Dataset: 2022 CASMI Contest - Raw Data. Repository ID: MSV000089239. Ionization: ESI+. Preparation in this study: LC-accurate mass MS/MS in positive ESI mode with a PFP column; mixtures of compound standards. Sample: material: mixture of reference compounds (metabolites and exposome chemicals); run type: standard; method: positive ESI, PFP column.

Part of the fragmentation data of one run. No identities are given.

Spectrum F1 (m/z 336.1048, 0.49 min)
178.945  0.125
179.964  0.066
197.974  0.320
216.769  0.039
216.789  0.081
304.262  0.034
336.105  1.000

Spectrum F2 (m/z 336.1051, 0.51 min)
108.116  0.045
178.946  0.099
179.964  0.110
197.176  0.047
197.974  0.591
215.984  0.049
336.105  1.000

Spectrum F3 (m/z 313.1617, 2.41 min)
217.093  0.134
295.139  0.318
296.023  0.058
313.160  1.000

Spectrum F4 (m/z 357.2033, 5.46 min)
119.049  0.016
133.028  0.015
137.059  0.065
142.938  0.016
147.044  0.161
151.075  0.091
153.054  0.020
159.081  0.056
165.055  0.097
177.055  0.020
177.091  0.026
178.061  0.016
178.098  0.107
179.070  0.099
179.107  0.295
187.074  0.095
191.070  0.057
219.102  0.073
297.148  0.015
301.106  0.082
316.130  0.330
357.203  1.000
